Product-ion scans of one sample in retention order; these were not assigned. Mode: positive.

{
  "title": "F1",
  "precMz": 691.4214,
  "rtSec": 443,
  "mzs": [133.0847, 158.9638, 216.9236, 226.9513, 650.7155, 665.3847, 669.4034, 669.7266, 670.0698, 670.4055, 671.3988, 688.3831, 688.4396, 688.7431, 688.8845, 689.4451, 691.4229],
  "intensities": [36, 35, 19, 63, 17, 20, 64, 74, 27, 26, 24, 43, 34, 19, 32, 720, 1000]
}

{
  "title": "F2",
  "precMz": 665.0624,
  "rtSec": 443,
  "mzs": [89.0581, 128.9551, 200.9506, 227.2056, 264.9300, 307.2602, 308.2710, 625.3652, 640.0421, 640.3792, 640.7120, 641.0487, 661.4224, 662.4039, 663.4301, 665.0626],
  "intensities": [73, 49, 83, 75, 53, 186, 56, 145, 136, 148, 164, 74, 59, 139, 1000, 197]
}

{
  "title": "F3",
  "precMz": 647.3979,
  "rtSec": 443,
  "mzs": [89.0603, 95.0831, 177.1094, 307.2622, 613.3525, 625.3679, 625.7042, 626.0362, 643.9054, 644.3624, 644.4044, 645.4189, 647.3983],
  "intensities": [21, 12, 23, 40, 13, 46, 84, 25, 15, 20, 32, 481, 1000]
}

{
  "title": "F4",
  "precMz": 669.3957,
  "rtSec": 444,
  "mzs": [89.0589, 137.1353, 200.9532, 307.2608, 445.2101, 625.3698, 625.7052, 626.0391, 650.3885, 650.7140, 666.3664, 666.4230, 669.3976],
  "intensities": [40, 38, 50, 70, 48, 55, 87, 49, 48, 38, 46, 41, 1000]
}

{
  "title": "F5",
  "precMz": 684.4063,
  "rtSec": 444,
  "mzs": [133.0867, 158.9650, 177.1088, 216.9227, 226.9533, 227.1996, 307.2675, 309.2722, 640.0490, 640.3898, 640.7180, 641.0564, 664.7340, 665.0508, 681.3970, 682.4144, 684.4081],
  "intensities": [25, 47, 27, 51, 40, 48, 44, 27, 105, 64, 58, 38, 25, 31, 35, 30, 1000]
}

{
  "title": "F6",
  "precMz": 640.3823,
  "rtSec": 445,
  "mzs": [89.0619, 95.0863, 105.0347, 133.0865, 227.2001, 255.2316, 307.2602, 308.2680, 481.2616, 569.3073, 589.3371, 596.0236, 596.3524, 596.6927, 621.3790, 637.3688, 638.3708, 640.3806],
  "intensities": [15, 15, 12, 24, 36, 13, 76, 12, 13, 23, 15, 78, 43, 13, 15, 20, 24, 1000]
}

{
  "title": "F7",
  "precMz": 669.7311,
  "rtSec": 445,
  "mzs": [67.0121, 95.0867, 200.9504, 307.2644, 425.2217, 613.3452, 625.3696, 625.7026, 626.0403, 626.3771, 654.7206, 666.7430, 667.3964, 667.7272, 667.8838, 669.7317],
  "intensities": [13, 18, 47, 41, 29, 14, 84, 114, 56, 20, 21, 19, 15, 13, 17, 1000]
}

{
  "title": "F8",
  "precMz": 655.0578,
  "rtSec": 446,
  "mzs": [81.0711, 133.0865, 158.9641, 161.1316, 216.9205, 307.2650, 308.2689, 309.2734, 525.2884, 569.3112, 582.0042, 610.6924, 611.0330, 611.3636, 611.6937, 612.0425, 613.3348, 624.3724, 625.3475, 641.0483, 651.9001, 652.4155, 653.0436, 653.4027, 655.0543],
  "intensities": [11, 32, 13, 15, 13, 30, 11, 11, 12, 13, 11, 128, 57, 34, 21, 13, 12, 29, 13, 12, 13, 12, 12, 21, 1000]
}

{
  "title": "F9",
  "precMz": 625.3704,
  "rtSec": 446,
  "mzs": [393.9725, 475.9949, 477.9903, 540.0048, 541.0085, 558.0174, 622.0295, 623.0315, 625.3701],
  "intensities": [27, 27, 53, 117, 29, 40, 1000, 255, 193]
}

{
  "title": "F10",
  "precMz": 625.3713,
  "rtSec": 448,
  "mzs": [331.9532, 393.9711, 455.9881, 475.9926, 477.9888, 540.0062, 541.0077, 558.0169, 581.3446, 581.6787, 622.0281, 623.0316, 625.3697],
  "intensities": [21, 41, 29, 30, 46, 128, 24, 38, 25, 20, 1000, 262, 235]
}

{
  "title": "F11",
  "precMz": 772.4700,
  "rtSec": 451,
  "mzs": [89.0594, 133.0850, 177.1135, 226.9508, 307.2634, 308.2694, 706.4301, 706.9270, 707.4338, 772.4673],
  "intensities": [7, 14, 6, 6, 45, 9, 19, 14, 7, 1000]
}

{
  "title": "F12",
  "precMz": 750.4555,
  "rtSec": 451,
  "mzs": [89.0591, 133.0851, 177.1109, 307.2629, 308.2665, 684.4102, 684.9160, 747.4758, 750.4547],
  "intensities": [5, 16, 8, 46, 11, 11, 11, 6, 1000]
}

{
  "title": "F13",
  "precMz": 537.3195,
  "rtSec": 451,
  "mzs": [121.1006, 132.9865, 133.0875, 177.1131, 200.9515, 227.2031, 262.9240, 307.2648, 308.2686, 433.2297, 467.2927, 469.2535, 537.3203],
  "intensities": [21, 22, 23, 31, 68, 23, 20, 43, 39, 37, 35, 21, 1000]
}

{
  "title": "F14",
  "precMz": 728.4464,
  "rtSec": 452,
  "mzs": [89.0605, 133.0862, 177.1108, 307.2640, 308.2701, 662.4062, 662.9084, 725.4308, 728.4449],
  "intensities": [8, 17, 7, 47, 10, 10, 13, 7, 1000]
}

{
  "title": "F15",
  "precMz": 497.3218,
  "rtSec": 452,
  "mzs": [90.9754, 147.1041, 158.9633, 226.9489, 494.3155, 497.3210],
  "intensities": [11, 7, 9, 11, 6, 1000]
}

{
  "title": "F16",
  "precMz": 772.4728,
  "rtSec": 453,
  "mzs": [89.0619, 90.9764, 128.9515, 133.0864, 134.0909, 158.9611, 177.1100, 226.9517, 255.2331, 256.2377, 307.2660, 308.2648, 309.2744, 368.8870, 373.2340, 608.3162, 684.4128, 706.4310, 706.9345, 707.4380, 707.9342, 753.7797, 768.7905, 768.9892, 769.1422, 769.4703, 770.4728, 772.4730],
  "intensities": [11, 7, 6, 30, 6, 6, 12, 16, 95, 13, 36, 15, 7, 6, 5, 6, 6, 102, 87, 20, 14, 8, 6, 5, 10, 8, 10, 1000]
}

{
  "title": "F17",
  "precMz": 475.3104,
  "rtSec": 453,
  "mzs": [103.0758, 147.1034, 200.9533, 472.3016, 472.8090, 473.3390, 475.3096],
  "intensities": [12, 10, 14, 8, 5, 11, 1000]
}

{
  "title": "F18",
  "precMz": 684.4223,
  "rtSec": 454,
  "mzs": [89.0604, 123.1154, 133.0866, 177.1144, 200.9534, 255.2352, 256.2335, 307.2649, 308.2706, 507.2755, 508.2837, 618.3795, 618.8861, 648.4030, 681.4178, 684.4212],
  "intensities": [15, 5, 16, 11, 6, 50, 8, 47, 14, 8, 6, 6, 11, 7, 5, 1000]
}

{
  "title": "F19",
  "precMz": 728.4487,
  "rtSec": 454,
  "mzs": [89.0599, 128.9534, 133.0864, 134.0906, 177.1156, 200.9593, 255.2323, 256.2374, 264.9320, 307.2648, 308.2694, 567.0131, 662.4051, 662.9100, 680.0912, 706.4354, 709.4409, 725.1104, 725.9214, 726.7699, 728.4485],
  "intensities": [20, 9, 34, 8, 18, 6, 136, 27, 8, 43, 14, 7, 58, 32, 7, 8, 9, 8, 7, 8, 1000]
}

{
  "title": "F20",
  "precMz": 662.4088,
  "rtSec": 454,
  "mzs": [89.0597, 121.1028, 128.9551, 133.0852, 161.1345, 177.1110, 200.9533, 226.9532, 263.2355, 307.2658, 308.2697, 309.2871, 596.0262, 596.3638, 596.6932, 624.8810, 626.3771, 627.3907, 636.7315, 640.0404, 640.3874, 640.7142, 659.3988, 660.3927, 662.4079],
  "intensities": [12, 6, 7, 23, 5, 14, 9, 5, 7, 39, 9, 6, 6, 14, 8, 9, 16, 6, 5, 9, 9, 8, 11, 5, 1000]
}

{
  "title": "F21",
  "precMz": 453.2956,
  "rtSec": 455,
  "mzs": [453.2941],
  "intensities": [1000]
}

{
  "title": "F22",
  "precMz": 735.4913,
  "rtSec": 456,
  "mzs": [95.0861, 158.9646, 190.9258, 200.9528, 226.9500, 305.2514, 307.2672, 393.2093, 535.2735, 690.7390, 706.4337, 706.9361, 707.4299, 732.4885, 733.9411, 735.4897],
  "intensities": [17, 19, 17, 62, 29, 94, 101, 21, 21, 20, 121, 67, 23, 17, 17, 1000]
}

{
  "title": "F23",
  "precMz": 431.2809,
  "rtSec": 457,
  "mzs": [90.9764, 103.0739, 158.9658, 189.0450, 226.9525, 311.2997, 429.2599, 431.2802],
  "intensities": [51, 24, 25, 17, 45, 27, 20, 1000]
}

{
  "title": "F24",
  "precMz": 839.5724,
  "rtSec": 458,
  "mzs": [158.9627, 216.9217, 226.9488, 283.2591, 772.4678, 772.9698, 773.4986, 804.4932, 805.0093, 836.5013, 837.4880, 839.5714],
  "intensities": [7, 9, 19, 9, 25, 30, 19, 17, 9, 18, 8, 1000]
}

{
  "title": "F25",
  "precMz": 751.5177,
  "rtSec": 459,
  "mzs": [750.4561, 750.9585, 751.5175],
  "intensities": [15, 10, 1000]
}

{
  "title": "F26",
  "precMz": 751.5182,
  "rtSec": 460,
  "mzs": [750.4537, 750.9551, 751.5176],
  "intensities": [8, 6, 1000]
}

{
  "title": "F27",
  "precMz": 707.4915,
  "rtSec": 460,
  "mzs": [706.4288, 706.9290, 707.4917],
  "intensities": [12, 10, 1000]
}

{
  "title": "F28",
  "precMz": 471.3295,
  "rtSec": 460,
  "mzs": [200.9494, 468.3381, 469.3397, 471.3291],
  "intensities": [13, 117, 54, 1000]
}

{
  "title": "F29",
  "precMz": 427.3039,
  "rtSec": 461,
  "mzs": [90.9783, 158.9641, 424.3111, 425.3044, 427.3029],
  "intensities": [50, 114, 156, 101, 1000]
}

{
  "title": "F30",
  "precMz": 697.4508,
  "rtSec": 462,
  "mzs": [90.9768, 133.0854, 158.9614, 186.0838, 200.9523, 218.9249, 226.9507, 281.2492, 283.2609, 284.2654, 491.2452, 626.3636, 655.4010, 655.7226, 671.4116, 694.4288, 694.9287, 695.0356, 695.4326, 695.9373, 697.4499],
  "intensities": [6, 7, 6, 6, 10, 9, 13, 7, 8, 6, 11, 6, 9, 6, 7, 194, 156, 6, 82, 23, 1000]
}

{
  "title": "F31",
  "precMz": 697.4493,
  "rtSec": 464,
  "mzs": [89.0585, 158.9630, 200.9500, 218.9201, 226.9521, 281.2480, 283.2646, 307.2633, 407.2278, 626.0462, 626.3740, 626.7122, 628.3802, 655.3929, 655.7275, 656.0628, 659.1136, 671.7448, 672.9183, 694.4302, 694.9295, 695.4315, 695.9351, 697.4506],
  "intensities": [13, 7, 6, 10, 8, 35, 23, 15, 6, 7, 6, 8, 7, 15, 12, 8, 6, 5, 6, 273, 229, 108, 37, 1000]
}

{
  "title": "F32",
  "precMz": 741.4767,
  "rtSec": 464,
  "mzs": [90.9771, 158.9645, 200.9512, 216.9224, 226.9520, 281.2455, 283.2661, 309.2812, 336.9282, 669.9178, 670.4074, 672.4133, 672.9186, 673.4575, 713.4409, 713.9437, 738.4554, 738.9591, 739.4604, 739.9602, 741.4767],
  "intensities": [6, 7, 20, 7, 15, 15, 13, 6, 12, 11, 11, 16, 10, 6, 40, 20, 268, 238, 90, 29, 1000]
}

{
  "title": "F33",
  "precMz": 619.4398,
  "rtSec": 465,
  "mzs": [475.9932, 477.9913, 540.0065, 558.0189, 619.4399],
  "intensities": [6, 8, 25, 7, 1000]
}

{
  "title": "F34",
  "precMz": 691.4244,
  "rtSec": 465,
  "mzs": [133.0876, 226.9506, 283.2656, 305.2430, 307.2620, 620.4412, 689.4307, 691.4244],
  "intensities": [7, 8, 7, 7, 12, 17, 5, 1000]
}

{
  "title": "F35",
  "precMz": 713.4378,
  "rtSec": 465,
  "mzs": [174.9520, 200.9531, 283.2603, 307.2638, 519.2652, 647.3999, 647.8991, 648.4060, 648.9022, 711.4595, 713.4343],
  "intensities": [31, 27, 37, 36, 20, 221, 233, 61, 21, 30, 1000]
}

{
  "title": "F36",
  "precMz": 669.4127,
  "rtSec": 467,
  "mzs": [158.9608, 190.9281, 200.9510, 216.9265, 283.2626, 307.2612, 308.2677, 311.2972, 603.3707, 603.8734, 604.3685, 604.8749, 605.3853, 625.8862, 626.3891, 627.4519, 666.9129, 667.4218, 669.4117],
  "intensities": [11, 9, 36, 12, 8, 19, 8, 9, 132, 100, 22, 12, 10, 10, 15, 9, 9, 18, 1000]
}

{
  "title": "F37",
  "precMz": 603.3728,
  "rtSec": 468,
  "mzs": [307.2643, 603.3727],
  "intensities": [11, 1000]
}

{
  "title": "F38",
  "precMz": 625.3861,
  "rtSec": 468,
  "mzs": [331.9550, 393.9705, 455.9889, 475.9937, 477.9928, 540.0075, 541.0116, 558.0185, 622.0298, 623.0335, 625.3857],
  "intensities": [21, 25, 27, 30, 55, 136, 24, 44, 1000, 251, 979]
}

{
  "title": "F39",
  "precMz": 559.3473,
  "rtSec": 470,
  "mzs": [133.0864, 307.2636, 559.3464],
  "intensities": [6, 17, 1000]
}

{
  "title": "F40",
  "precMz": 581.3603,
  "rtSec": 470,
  "mzs": [307.2605, 581.3593],
  "intensities": [7, 1000]
}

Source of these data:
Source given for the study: Marine Sediment
Mass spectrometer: impact
Sample: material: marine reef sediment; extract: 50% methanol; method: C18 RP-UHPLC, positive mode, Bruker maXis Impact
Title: SEED Sediment Samples Dec 2018
Tags: Marine Sediment, Reef, Soil
MassIVE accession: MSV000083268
